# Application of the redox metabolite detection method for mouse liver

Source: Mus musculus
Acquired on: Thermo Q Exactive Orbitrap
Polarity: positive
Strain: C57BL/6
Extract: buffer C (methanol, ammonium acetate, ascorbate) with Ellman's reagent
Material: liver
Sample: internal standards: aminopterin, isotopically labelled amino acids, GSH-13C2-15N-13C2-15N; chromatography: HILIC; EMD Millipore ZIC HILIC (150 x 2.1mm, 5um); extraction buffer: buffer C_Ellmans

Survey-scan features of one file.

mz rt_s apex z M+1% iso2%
424.363 845 2.7e4 - - -
157.122 845 2.7e4 - - -
358.200 846 9.8e4 - - -
714.559 846 9.2e4 - - -
191.103 846 6.7e4 - - -
148.110 846 6.0e4 - - -
331.016 846 4.9e4 - - -
355.154 846 4.3e4 - - -
331.165 846 3.7e4 - - -
204.087 846 3.3e4 - - -
393.139 846 3.3e4 - - -
169.095 848 3.5e5 - - -
204.123 848 3.0e5 - - -
129.102 848 2.1e5 - - -
258.110 848 1.7e5 - - -
132.077 848 1.7e5 - - -
147.076 848 1.5e5 - - -
343.142 848 7.7e4 - - -
126.022 848 6.4e4 - - -
147.107 848 6.0e4 - - -
359.164 848 5.9e4 - - -
835.311 848 5.5e4 - - -
230.096 848 5.2e4 - - -
365.124 848 4.2e4 - - -
148.060 848 4.0e4 - - -
260.171 848 3.8e4 - - -
482.405 848 3.6e4 - - -
250.051 848 3.3e4 - - -
358.979 848 3.1e4 - - -
186.185 848 2.7e4 - - -
166.107 848 2.6e4 - - -
137.103 849 6.6e4 - - -
297.041 849 6.2e4 - - -
147.108 849 5.9e4 - - -
714.808 849 5.3e4 - - -
249.067 849 5.2e4 - - -
246.171 849 4.6e4 - - -
114.055 849 3.0e4 - - -
231.069 851 1.6e5 - - -
714.641 851 8.3e4 - - -
160.133 851 4.3e4 - - -
835.417 851 4.2e4 - - -
835.046 851 4.1e4 - - -
305.134 851 3.5e4 - - -
570.457 851 3.1e4 - - -
211.169 851 2.7e4 - - -
155.127 852 1.4e5 - - -
265.045 852 4.9e4 - - -
476.394 852 4.7e4 - - -
363.046 852 4.4e4 - - -
192.080 852 3.7e4 - - -
158.118 852 3.6e4 - - -
285.069 852 3.6e4 - - -
180.159 852 2.8e4 - - -
239.102 852 2.6e4 - - -
364.121 854 3.3e5 - - -
130.050 854 1.7e5 - - -
309.129 854 1.4e5 - - -
505.069 854 1.2e5 - - -
146.980 854 1.1e5 - - -
247.178 854 8.0e4 - - -
209.075 854 7.9e4 - - -
138.055 854 5.5e4 - - -
323.144 854 4.6e4 - - -
117.102 854 3.2e4 - - -
232.154 854 3.1e4 - - -
173.092 854 3.1e4 - - -
414.006 855 6.4e4 - - -
246.168 855 4.8e4 - - -
933.286 855 4.6e4 - - -
82.014 855 3.6e4 - - -
881.826 855 3.6e4 - - -
758.220 855 3.0e4 - - -
835.363 855 2.6e4 - - -
933.582 857 5.2e4 - - -
779.519 857 4.4e4 - - -
174.124 857 3.6e4 - - -
268.163 858 6.4e4 - - -
793.397 860 7.1e4 - - -
793.594 860 6.3e4 - - -
835.205 861 7.7e4 - - -
234.185 861 5.4e4 - - -
332.999 861 2.8e4 - - -
933.521 863 7.4e4 - - -
252.123 863 2.8e4 - - -
881.435 864 4.1e4 - - -
933.168 866 8.9e4 - - -
881.713 866 6.3e4 - - -
521.064 866 4.2e4 - - -
350.326 866 3.1e4 - - -
218.186 867 1.1e5 - - -
756.755 867 4.5e4 - - -
488.358 867 3.9e4 - - -
312.167 867 3.2e4 - - -
115.112 867 3.2e4 - - -
488.300 867 2.9e4 - - -
793.494 870 5.5e4 - - -
464.144 870 3.0e4 - - -
721.405 872 5.2e4 - - -
251.047 872 2.6e4 - - -
139.018 873 1.6e5 - - -
933.288 873 6.8e4 - - -
933.404 873 5.9e4 - - -
84.044 873 3.2e4 - - -
225.196 873 3.0e4 - - -
255.097 875 1.8e5 - - -
120.972 875 4.0e4 - - -
435.300 875 3.5e4 - - -
204.123 876 3.6e5 - - -
132.077 876 2.2e5 - - -
309.129 876 1.9e5 - - -
258.110 876 1.7e5 - - -
147.076 876 1.6e5 - - -
208.118 876 1.3e5 - - -
348.070 876 1.0e5 - - -
137.046 876 9.3e4 - - -
202.069 876 8.4e4 - - -
319.150 876 8.3e4 - - -
126.022 876 7.0e4 - - -
232.154 876 4.0e4 - - -
415.042 876 3.8e4 - - -
239.932 876 3.7e4 - - -
526.431 876 3.6e4 - - -
327.078 876 3.0e4 - - -
226.097 876 2.8e4 - - -
793.744 878 3.9e4 - - -
238.898 878 3.8e4 - - -
409.183 878 2.8e4 - - -
714.558 881 3.7e4 - - -
176.116 883 4.4e4 - - -
222.113 883 2.9e4 - - -
755.759 884 4.0e4 - - -
835.153 884 3.9e4 - - -
130.933 889 3.8e4 - - -
394.352 889 2.8e4 - - -
184.124 890 7.2e4 - - -
415.211 890 4.2e4 - - -
214.180 890 3.2e4 - - -
168.138 890 2.7e4 - - -
162.929 892 1.1e5 - - -
127.075 893 2.9e4 - - -
195.974 893 2.8e4 - - -
238.180 899 3.3e4 - - -
357.283 899 3.1e4 - - -
173.165 899 3.0e4 - - -
169.086 899 2.7e4 - - -
468.389 901 2.8e4 - - -
139.018 902 1.5e5 - - -
448.290 907 3.2e4 - - -
445.119 908 2.6e4 - - -
252.163 911 9.9e4 - - -
171.959 913 3.3e4 - - -
261.121 914 2.9e4 - - -
317.149 914 2.8e4 - - -
236.897 916 4.5e4 - - -
74.099 917 3.5e4 - - -
185.154 917 2.6e4 - - -
189.135 920 1.9e5 1 11 -
137.984 922 5.4e4 - - -
465.376 923 2.7e4 - - -
75.100 926 2.8e5 - - -
202.069 926 1.8e5 - - -
132.077 926 1.4e5 - - -
147.076 926 1.2e5 - - -
348.070 926 1.1e5 - - -
203.053 926 8.8e4 - - -
148.060 926 3.5e4 - - -
488.300 926 3.0e4 - - -
173.092 928 4.2e4 - - -
111.055 928 3.1e4 - - -
127.039 928 2.6e4 - - -
96.957 929 6.8e4 - - -
178.123 929 3.0e4 - - -
204.123 931 3.5e5 - - -
184.073 931 3.1e5 - - -
414.005 931 2.1e5 - - -
258.110 931 1.8e5 - - -
309.129 931 1.8e5 - - -
505.069 931 1.7e5 - - -
208.118 931 1.7e5 - - -
104.107 931 1.4e5 - - -
327.116 931 1.3e5 - - -
319.149 931 1.2e5 - - -
305.134 931 1.1e5 - - -
323.144 931 1.0e5 - - -
137.046 931 1.0e5 - - -
144.102 931 6.5e4 - - -
163.079 931 5.9e4 - - -
160.133 931 4.2e4 - - -
218.139 931 4.0e4 - - -
270.064 931 3.7e4 - - -
114.066 931 3.3e4 - - -
166.086 931 3.2e4 - - -
314.147 931 2.7e4 - - -
139.018 932 1.6e5 - - -
229.235 932 3.6e4 - - -
570.457 932 2.9e4 - - -
274.910 934 3.4e4 - - -
535.265 937 3.7e4 - - -
100.024 937 3.3e4 - - -
217.107 937 3.0e4 - - -
179.064 937 3.0e4 - - -
280.105 937 2.9e4 - - -
197.008 938 3.0e4 - - -
173.154 940 3.0e4 - - -
75.094 946 3.2e4 - - -
180.044 946 3.1e4 - - -
139.018 947 1.5e5 - - -
212.986 947 3.0e4 - - -
173.165 953 2.7e4 - - -
170.118 953 2.6e4 - - -
445.119 953 2.6e4 - - -
378.901 955 3.3e4 - - -
109.101 958 2.9e4 - - -
174.992 959 3.5e4 - - -
198.112 962 3.8e4 - - -
146.165 964 3.7e5 - - -
252.123 964 2.8e4 - - -
465.376 964 2.7e4 - - -
106.086 965 3.5e4 - - -
122.006 967 4.1e4 - - -
444.331 967 2.8e4 - - -
139.018 968 1.4e5 - - -
114.055 968 3.2e4 - - -
130.159 970 3.6e5 - - -
342.139 972 2.9e5 - - -
202.069 972 1.6e5 - - -
364.121 972 1.2e5 - - -
208.118 972 6.3e4 - - -
319.150 972 6.2e4 - - -
327.116 972 5.4e4 - - -
113.107 975 3.1e5 - - -
156.102 975 3.2e4 - - -
422.865 975 3.1e4 - - -
118.069 985 2.7e4 - - -
130.159 987 3.6e5 - - -
75.094 988 2.8e4 - - -
170.925 988 2.7e4 - - -
132.077 996 3.0e4 - - -
113.107 997 2.9e5 - - -
120.102 997 8.5e4 - - -
89.107 997 3.1e4 - - -
117.102 997 2.8e4 - - -
237.169 997 2.7e4 - - -
225.196 999 3.2e4 - - -
197.154 999 2.8e4 - - -
452.880 1000 2.9e4 - - -
159.138 1000 2.9e4 - - -
154.086 1002 3.5e4 - - -
127.087 1002 2.8e4 - - -
139.018 1005 1.3e5 - - -
342.139 1011 2.1e5 - - -
364.121 1011 4.6e4 - - -
327.116 1011 4.2e4 - - -
319.150 1011 3.1e4 - - -
285.200 1011 2.6e4 - - -
440.943 1012 4.1e4 - - -
158.118 1015 3.2e4 - - -
130.159 1018 3.6e5 - - -
220.133 1020 3.5e4 - - -
256.983 1021 4.7e4 - - -
190.050 1023 3.0e4 - - -
142.086 1024 3.2e4 - - -
117.139 1024 3.0e4 - - -
244.190 1024 2.9e4 - - -
139.018 1027 1.4e5 - - -
414.006 1032 8.0e4 - - -
139.018 1033 1.3e5 - - -
257.967 1033 5.3e4 - - -
580.322 1033 4.2e4 - - -
127.039 1036 2.8e4 - - -
131.086 1038 2.7e4 - - -
218.895 1039 2.9e4 - - -
488.300 1039 2.8e4 - - -
113.107 1042 3.6e5 - - -
346.982 1044 3.1e4 - - -
351.937 1045 7.7e4 - - -
280.983 1045 4.5e4 - - -
183.102 1045 3.3e4 - - -
194.175 1048 3.4e4 - - -
414.006 1050 1.0e5 - - -
197.009 1050 2.6e4 - - -
98.984 1053 4.3e4 - - -
311.945 1053 4.0e4 - - -
239.102 1054 2.8e4 - - -
113.071 1056 2.7e4 - - -
125.038 1057 2.7e4 - - -
139.018 1059 1.2e5 - - -
342.139 1061 3.3e5 - - -
104.107 1061 1.5e5 - - -
162.113 1061 1.4e5 - - -
126.055 1061 1.2e5 - - -
327.116 1061 7.3e4 - - -
258.110 1061 6.1e4 - - -
274.994 1062 8.5e4 - - -
285.200 1062 2.6e4 - - -
375.925 1062 2.6e4 - - -
113.107 1064 3.6e5 - - -
319.150 1064 8.6e4 - - -
173.092 1064 6.0e4 - - -
309.129 1064 4.8e4 - - -
160.133 1064 3.3e4 - - -
157.086 1064 2.6e4 - - -
297.960 1067 9.6e4 - - -
452.880 1067 2.7e4 - - -
273.960 1068 8.4e4 - - -
300.923 1068 3.0e4 - - -
375.937 1070 5.2e4 - - -
181.939 1070 2.9e4 - - -
126.055 1071 1.3e5 - - -
378.900 1073 3.6e4 - - -
130.159 1076 3.1e5 - - -
197.017 1076 1.3e5 - - -
233.967 1076 7.4e4 - - -
187.133 1076 2.7e4 - - -
198.001 1077 1.4e5 - - -
125.107 1080 3.3e4 - - -
100.024 1080 2.6e4 - - -
352.921 1082 3.4e4 - - -
113.107 1086 3.5e5 - - -
98.984 1088 4.3e4 - - -
122.060 1088 3.0e4 - - -
118.069 1089 2.8e4 - - -
332.999 1091 2.8e4 - - -
168.138 1091 2.7e4 - - -
139.018 1092 1.3e5 - - -
130.159 1094 3.4e5 - - -
174.001 1094 6.4e4 - - -
339.264 1095 2.6e5 1 23 -
378.874 1095 3.8e4 - - -
709.087 1095 3.2e4 - - -
763.246 1095 2.9e4 - - -
284.197 1097 1.4e5 - - -
126.055 1097 1.1e5 - - -
126.091 1097 2.7e4 - - -
203.223 1098 2.7e4 - - -
251.978 1101 2.7e4 - - -
139.050 1103 7.4e4 - - -
374.903 1104 1.2e5 - - -
126.055 1106 1.1e5 - - -
274.944 1106 9.9e4 - - -
758.568 1109 4.4e4 - - -
154.134 1109 3.1e4 - - -
342.139 1110 8.8e4 - - -
104.107 1110 7.1e4 - - -
327.116 1110 4.0e4 - - -
208.118 1110 3.2e4 - - -
147.077 1110 3.2e4 - - -
258.110 1110 3.1e4 - - -
165.087 1110 3.1e4 - - -
250.994 1112 2.9e4 - - -
334.873 1113 3.0e4 - - -
186.185 1113 2.6e4 - - -
126.055 1116 1.2e5 - - -
221.017 1116 3.6e4 - - -
139.050 1118 6.6e4 - - -
130.159 1119 3.2e5 - - -
139.018 1119 1.0e5 - - -
219.983 1119 8.2e4 - - -
196.967 1121 4.3e4 - - -
173.165 1121 3.2e4 - - -
75.094 1122 3.0e4 - - -
139.018 1127 1.1e5 - - -
201.160 1127 3.0e4 - - -
89.107 1127 3.0e4 - - -
422.864 1128 4.0e4 - - -
464.144 1130 3.5e4 - - -
136.950 1131 1.3e5 - - -
126.055 1131 1.2e5 - - -
195.983 1133 2.8e4 - - -
173.117 1134 2.7e4 - - -
139.050 1136 5.3e4 - - -
139.018 1142 1.1e5 - - -
457.158 1142 3.6e4 - - -
156.150 1142 3.5e4 - - -
407.269 1142 2.6e4 - - -
215.974 1145 3.2e4 - - -
296.926 1146 1.7e5 - - -
126.055 1146 1.4e5 - - -
300.897 1146 3.7e4 - - -
340.915 1146 3.2e4 - - -
362.898 1148 7.6e4 - - -
400.856 1148 4.0e4 - - -
317.191 1148 3.0e4 - - -
111.055 1148 2.9e4 - - -
388.851 1148 2.8e4 - - -
186.944 1150 8.9e4 - - -
139.050 1150 6.1e4 - - -
284.920 1150 4.2e4 - - -
261.121 1150 3.8e4 - - -
218.949 1151 1.5e5 - - -
234.180 1151 5.8e4 - - -
240.142 1151 3.8e4 - - -
74.099 1151 3.8e4 - - -
464.144 1151 3.2e4 - - -
240.931 1151 3.2e4 - - -
202.922 1153 2.7e5 - - -
268.893 1153 1.1e5 - - -
226.936 1153 7.3e4 - - -
322.879 1153 4.7e4 - - -
